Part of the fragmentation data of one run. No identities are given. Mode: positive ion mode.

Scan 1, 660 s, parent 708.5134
x = 383.1319; I = 22 | x = 439.1972; I = 137 | x = 440.2014; I = 45 | x = 495.2621; I = 822 | x = 496.2663; I = 238 | x = 497.2705; I = 40 | x = 551.3265; I = 999 | x = 552.3296; I = 368 | x = 553.3331; I = 55 | x = 554.3352; I = 11 | x = 607.3903; I = 901 | x = 608.3942; I = 413 | x = 609.3979; I = 76 | x = 610.3964; I = 12 | x = 663.4535; I = 742 | x = 664.4575; I = 361 | x = 665.4623; I = 65 | x = 666.4623; I = 13 | x = 708.5112; I = 25

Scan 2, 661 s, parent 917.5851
x = 226.9378; I = 61 | x = 254.2305; I = 127 | x = 503.2429; I = 98 | x = 521.2546; I = 74 | x = 551.2575; I = 62 | x = 552.2732; I = 182 | x = 553.2792; I = 96 | x = 565.2403; I = 64 | x = 566.2357; I = 75 | x = 579.2589; I = 487 | x = 580.2639; I = 265 | x = 593.2374; I = 128 | x = 606.2565; I = 79 | x = 607.2581; I = 153 | x = 608.2588; I = 167 | x = 639.2805; I = 902 | x = 640.2834; I = 418 | x = 643.2767; I = 166 | x = 644.2849; I = 83 | x = 685.4348; I = 194 | x = 799.5623; I = 84 | x = 800.5620; I = 112 | x = 858.5708; I = 72 | x = 885.5582; I = 355 | x = 886.5582; I = 227 | x = 887.5776; I = 90 | x = 915.6627; I = 109 | x = 917.5842; I = 999

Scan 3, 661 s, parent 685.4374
x = 685.4373; I = 999

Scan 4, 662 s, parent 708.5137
x = 383.1316; I = 22 | x = 439.1978; I = 152 | x = 440.2031; I = 44 | x = 495.2625; I = 899 | x = 496.2653; I = 290 | x = 497.2694; I = 39 | x = 551.3265; I = 999 | x = 552.3302; I = 398 | x = 553.3337; I = 71 | x = 554.3347; I = 11 | x = 607.3906; I = 974 | x = 608.3939; I = 437 | x = 609.3980; I = 86 | x = 610.3986; I = 15 | x = 663.4547; I = 789 | x = 664.4581; I = 334 | x = 665.4605; I = 92 | x = 708.5134; I = 28

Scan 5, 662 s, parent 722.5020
x = 104.0757; I = 22 | x = 439.1970; I = 12 | x = 495.2615; I = 61 | x = 496.2665; I = 14 | x = 551.3281; I = 52 | x = 552.3306; I = 18 | x = 607.3909; I = 45 | x = 608.3914; I = 21 | x = 663.4547; I = 23 | x = 664.4570; I = 12 | x = 685.4370; I = 999 | x = 686.4407; I = 235 | x = 703.4469; I = 13

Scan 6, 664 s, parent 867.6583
x = 167.9562; I = 5 | x = 371.0860; I = 5 | x = 585.3942; I = 17 | x = 591.2585; I = 128 | x = 592.2640; I = 35 | x = 593.2612; I = 10 | x = 796.5258; I = 28 | x = 797.5344; I = 23 | x = 798.5347; I = 8 | x = 865.6188; I = 10 | x = 865.6766; I = 9 | x = 867.6571; I = 999

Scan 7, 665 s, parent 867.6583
x = 585.3994; I = 10 | x = 591.2607; I = 111 | x = 592.2629; I = 40 | x = 593.2614; I = 11 | x = 796.5239; I = 29 | x = 797.5330; I = 14 | x = 864.6522; I = 6 | x = 865.5987; I = 9 | x = 865.6358; I = 9 | x = 867.6582; I = 999

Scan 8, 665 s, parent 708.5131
x = 323.2823; I = 19 | x = 383.1346; I = 25 | x = 427.2961; I = 27 | x = 428.3625; I = 31 | x = 439.2015; I = 215 | x = 440.2037; I = 79 | x = 495.2622; I = 895 | x = 496.2632; I = 315 | x = 497.2650; I = 27 | x = 551.3266; I = 995 | x = 552.3312; I = 386 | x = 553.3340; I = 135 | x = 607.2964; I = 25 | x = 607.3920; I = 999 | x = 608.3938; I = 476 | x = 609.3955; I = 58 | x = 639.4961; I = 174 | x = 640.5026; I = 47 | x = 663.4554; I = 711 | x = 664.4589; I = 402 | x = 665.4619; I = 83 | x = 666.4589; I = 23 | x = 705.5074; I = 65 | x = 705.5725; I = 72 | x = 706.5150; I = 41 | x = 706.5760; I = 63 | x = 706.8289; I = 36 | x = 708.5131; I = 62

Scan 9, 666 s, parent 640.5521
x = 84.9929; I = 151 | x = 95.0537; I = 30 | x = 99.0098; I = 37 | x = 112.0460; I = 17 | x = 135.0903; I = 24 | x = 144.0757; I = 30 | x = 165.1404; I = 19 | x = 177.1412; I = 53 | x = 178.1435; I = 15 | x = 195.1538; I = 48 | x = 267.2522; I = 30 | x = 295.1736; I = 31 | x = 297.1933; I = 222 | x = 298.1955; I = 33 | x = 309.3104; I = 21 | x = 310.2982; I = 95 | x = 323.2095; I = 23 | x = 325.2184; I = 15 | x = 327.3269; I = 37 | x = 328.3377; I = 15 | x = 355.2102; I = 19 | x = 383.3561; I = 17 | x = 593.5972; I = 25 | x = 594.6083; I = 16 | x = 637.4845; I = 17 | x = 637.5198; I = 24 | x = 638.5362; I = 291 | x = 640.5505; I = 999

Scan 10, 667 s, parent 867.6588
x = 585.3856; I = 12 | x = 591.2568; I = 21 | x = 592.2659; I = 8 | x = 767.5314; I = 7 | x = 796.5219; I = 28 | x = 797.5310; I = 24 | x = 798.5361; I = 7 | x = 863.6224; I = 5 | x = 864.6465; I = 9 | x = 865.6316; I = 12 | x = 865.6599; I = 14 | x = 865.7386; I = 7 | x = 867.6588; I = 999

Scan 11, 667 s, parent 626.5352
x = 84.9930; I = 110 | x = 95.0522; I = 15 | x = 99.0111; I = 239 | x = 109.0696; I = 13 | x = 144.0773; I = 14 | x = 191.1573; I = 13 | x = 219.0416; I = 87 | x = 220.0525; I = 20 | x = 247.0794; I = 54 | x = 257.2298; I = 20 | x = 271.2465; I = 14 | x = 281.1204; I = 14 | x = 282.2697; I = 12 | x = 311.1448; I = 14 | x = 311.2110; I = 82 | x = 312.2100; I = 17 | x = 355.0604; I = 13 | x = 356.3397; I = 16 | x = 370.2885; I = 20 | x = 541.0054; I = 15 | x = 559.5129; I = 40 | x = 560.5197; I = 27 | x = 567.4548; I = 13 | x = 623.0356; I = 86 | x = 623.4730; I = 15 | x = 624.0293; I = 42 | x = 624.5009; I = 65 | x = 626.5349; I = 999

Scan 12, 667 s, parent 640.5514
x = 84.9934; I = 153 | x = 93.0362; I = 17 | x = 95.0529; I = 21 | x = 99.0129; I = 69 | x = 101.0376; I = 25 | x = 117.0261; I = 15 | x = 121.0702; I = 14 | x = 135.0888; I = 17 | x = 144.0760; I = 38 | x = 157.0225; I = 17 | x = 177.1393; I = 45 | x = 189.1400; I = 14 | x = 195.1548; I = 58 | x = 196.1579; I = 15 | x = 207.1576; I = 23 | x = 233.0614; I = 34 | x = 267.2553; I = 31 | x = 285.2608; I = 26 | x = 295.1786; I = 26 | x = 297.1929; I = 176 | x = 298.1959; I = 43 | x = 310.2976; I = 95 | x = 327.3276; I = 16 | x = 355.2149; I = 19 | x = 593.5912; I = 20 | x = 637.5280; I = 17 | x = 638.5358; I = 284 | x = 640.5508; I = 999

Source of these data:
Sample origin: Sarcophyton glaucum
Acquired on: maXis
Sample: genotype: clade D; material: soft coral tissue, dried; latitude and longitude as deposited: 7.21 N, 134.38 E; extract: dichloromethane-methanol (1:1); method: C18 reverse phase, ESI positive, maXis
Project: Sarcophyton coral samples from Palau
MassIVE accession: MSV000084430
